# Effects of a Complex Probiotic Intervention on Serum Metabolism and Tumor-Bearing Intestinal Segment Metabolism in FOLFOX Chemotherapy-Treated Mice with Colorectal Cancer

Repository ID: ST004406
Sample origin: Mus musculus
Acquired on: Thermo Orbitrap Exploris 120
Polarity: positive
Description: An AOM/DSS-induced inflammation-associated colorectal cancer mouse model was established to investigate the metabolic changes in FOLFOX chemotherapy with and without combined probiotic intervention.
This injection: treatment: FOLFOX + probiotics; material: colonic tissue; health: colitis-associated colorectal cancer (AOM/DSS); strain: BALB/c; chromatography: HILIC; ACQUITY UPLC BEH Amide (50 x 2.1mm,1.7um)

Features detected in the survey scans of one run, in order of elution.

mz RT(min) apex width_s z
359.203 3.57 8.0e5 3 -
340.046 3.57 6.5e5 4 -
513.126 3.57 5.7e5 3 -
486.115 3.57 4.7e5 3 -
215.139 3.57 4.3e5 5 -
109.102 3.57 4.3e5 3 -
80.049 3.57 4.1e5 3 -
445.089 3.57 2.6e5 3 -
240.131 3.57 2.6e5 5 -
424.029 3.57 2.5e5 5 -
171.995 3.57 2.0e5 5 -
403.042 3.57 2.0e5 5 -
316.175 3.57 2.0e5 4 -
150.013 3.58 1.3e6 7 -
304.049 3.58 5.8e5 4 -
277.038 3.58 5.3e5 3 -
318.191 3.58 4.9e5 3 -
276.155 3.58 4.4e5 2 -
232.017 3.58 3.7e5 7 -
88.039 3.58 3.0e5 5 -
170.128 3.58 2.7e5 8 -
260.196 3.58 2.6e5 5 -
253.998 3.58 2.6e5 5 -
261.119 3.58 2.5e5 3 -
337.981 3.58 2.4e5 6 -
367.057 3.58 2.4e5 5 -
331.059 3.58 2.3e5 4 -
209.128 3.58 2.3e5 3 -
199.006 3.58 2.2e5 6 -
472.100 3.58 2.1e5 4 -
319.196 3.58 2.1e5 2 -
299.020 3.58 1.9e5 5 -
244.075 3.59 1.7e6 3 -
288.228 3.59 1.6e6 4 1
255.097 3.59 1.4e6 7 1
261.101 3.59 1.2e6 3 -
283.083 3.59 1.1e6 3 -
262.128 3.59 8.5e5 3 -
203.114 3.59 7.3e5 5 -
745.420 3.59 6.3e5 3 -
247.128 3.59 5.7e5 3 -
299.057 3.59 5.1e5 3 -
304.198 3.59 5.1e5 3 -
220.105 3.59 3.0e5 3 -
238.999 3.59 2.8e5 5 -
259.027 3.59 2.1e5 7 -
189.123 3.59 2.0e5 4 -
231.170 3.60 8.0e5 3 -
174.112 3.60 4.3e5 3 -
131.081 3.60 3.2e5 4 -
255.978 3.60 2.2e5 7 -
74.096 3.61 9.5e5 15 -
234.046 3.61 3.9e5 3 -
190.082 3.61 3.4e5 3 -
212.064 3.61 3.2e5 3 -
114.077 3.61 2.2e5 12 -
277.150 3.62 2.5e6 5 1
113.084 3.62 1.2e6 7 -
147.114 3.62 4.7e5 3 -
301.151 3.62 3.3e5 3 -
389.214 3.62 3.3e5 3 -
218.113 3.62 2.8e5 3 -
216.063 3.63 8.1e5 3 -
238.045 3.63 7.3e5 3 -
260.027 3.63 6.8e5 3 -
259.140 3.63 6.8e5 5 -
172.133 3.63 3.5e5 3 -
123.055 3.63 3.1e5 8 -
371.113 3.63 2.9e5 4 -
102.128 3.63 2.4e5 69 -
117.102 3.63 1.9e5 13 -
164.930 3.63 1.9e5 10 -
385.129 3.65 1.9e6 4 1
304.175 3.65 7.9e5 3 -
202.166 3.65 5.3e5 7 -
345.188 3.65 4.2e5 3 -
174.149 3.65 3.9e5 3 -
189.004 3.65 3.8e5 3 -
112.079 3.65 2.3e5 7 -
169.058 3.66 1.2e6 4 -
442.277 3.66 9.9e5 5 1
107.967 3.66 7.1e5 15 -
184.979 3.66 6.7e5 3 -
373.219 3.66 2.4e5 10 -
498.238 3.66 2.1e5 7 -
188.993 3.66 2.0e5 5 -
132.102 3.67 1.7e6 25 -
578.304 3.67 1.0e6 3 -
260.160 3.67 9.3e5 3 -
184.133 3.67 4.7e5 4 -
434.189 3.67 3.0e5 5 -
612.299 3.67 3.0e5 3 -
162.998 3.67 3.0e5 3 -
351.200 3.67 2.8e5 3 -
287.135 3.67 2.1e5 5 -
329.218 3.68 1.7e6 7 -
100.076 3.68 1.2e6 3 -
245.150 3.68 4.3e5 4 -
682.389 3.68 3.9e5 3 -
161.130 3.69 2.3e6 3 -
448.143 3.69 1.6e6 3 -
434.128 3.69 9.7e5 3 -
446.159 3.69 9.0e5 3 -
505.169 3.70 2.8e6 3 -
362.095 3.70 2.5e6 3 -
404.131 3.70 1.9e6 3 -
262.103 3.70 1.8e6 3 -
125.001 3.70 1.7e6 3 -
384.065 3.70 1.7e6 3 -
365.069 3.70 1.7e6 3 -
283.110 3.70 1.6e6 2 -
622.172 3.70 1.5e6 3 -
386.120 3.70 1.3e6 3 1
432.222 3.70 6.8e5 3 -
407.117 3.70 6.7e5 3 -
414.186 3.70 6.7e5 3 -
426.112 3.70 6.1e5 3 -
448.234 3.70 5.9e5 3 -
124.998 3.70 5.8e5 3 -
181.028 3.70 5.3e5 11 -
71.073 3.70 4.4e5 3 -
98.986 3.70 3.5e5 3 -
381.043 3.70 3.5e5 3 -
98.983 3.70 2.6e5 3 -
71.074 3.70 2.2e5 3 -
274.187 3.71 2.5e6 5 1
189.123 3.71 1.4e6 4 -
347.109 3.71 1.4e6 3 -
225.207 3.71 1.2e6 61 1
266.076 3.71 7.9e5 2 -
220.066 3.71 7.5e5 3 -
357.225 3.71 6.7e5 9 -
369.091 3.71 6.0e5 3 -
176.092 3.71 4.0e5 3 -
360.124 3.71 3.8e5 3 -
330.221 3.71 2.7e5 6 -
225.100 3.71 2.1e5 5 -
286.151 3.72 2.5e6 3 -
264.040 3.72 1.5e6 3 -
220.019 3.72 8.8e5 3 -
348.090 3.72 6.1e5 2 -
275.134 3.72 4.3e5 3 -
206.152 3.72 3.7e5 29 -
370.071 3.72 2.4e5 3 -
115.086 3.72 2.2e5 12 -
490.262 3.72 2.1e5 3 -
302.146 3.73 9.1e5 3 -
360.224 3.73 7.6e5 6 -
385.066 3.73 6.0e5 3 -
416.225 3.73 5.0e5 3 -
347.229 3.73 3.7e5 3 -
587.351 3.73 3.6e5 3 -
364.064 3.73 2.6e5 7 -
596.042 3.73 1.9e5 3 -
214.059 3.75 1.9e6 5 -
429.062 3.75 1.6e6 3 -
318.166 3.75 9.1e5 3 2
453.101 3.75 8.8e5 3 -
254.019 3.75 8.6e5 3 -
475.083 3.75 8.5e5 3 -
169.058 3.75 8.5e5 4 -
195.003 3.75 8.0e5 3 -
198.052 3.75 7.5e5 3 -
703.575 3.75 6.5e5 4 1
435.076 3.75 6.1e5 3 -
276.001 3.75 6.0e5 3 -
153.077 3.75 5.8e5 3 -
451.044 3.75 5.6e5 2 -
635.326 3.75 5.6e5 3 -
388.255 3.75 5.2e5 4 -
270.119 3.75 5.1e5 7 -
317.083 3.75 4.5e5 3 -
241.129 3.75 4.0e5 6 -
417.246 3.75 3.7e5 3 -
374.240 3.75 3.6e5 4 -
339.076 3.75 3.3e5 3 -
323.097 3.75 3.1e5 3 -
334.663 3.75 3.1e5 3 -
731.605 3.75 3.1e5 3 -
408.213 3.75 3.0e5 3 -
734.569 3.75 2.9e5 5 -
371.113 3.75 2.8e5 6 -
345.078 3.75 2.7e5 3 -
175.108 3.75 2.7e5 4 -
172.083 3.75 2.7e5 3 -
273.166 3.75 2.2e5 3 -
489.279 3.75 2.2e5 3 -
357.249 3.75 2.1e5 4 -
813.684 3.75 1.9e5 3 -
198.038 3.76 2.9e6 4 -
170.092 3.76 2.4e6 9 1
290.160 3.76 2.3e6 3 -
107.065 3.76 2.0e6 3 -
367.073 3.76 1.9e6 4 -
375.198 3.76 1.8e6 3 1
401.214 3.76 1.1e6 3 1
317.218 3.76 8.8e5 6 -
149.057 3.76 8.3e5 3 -
284.135 3.76 7.0e5 6 -
549.281 3.76 7.0e5 3 -
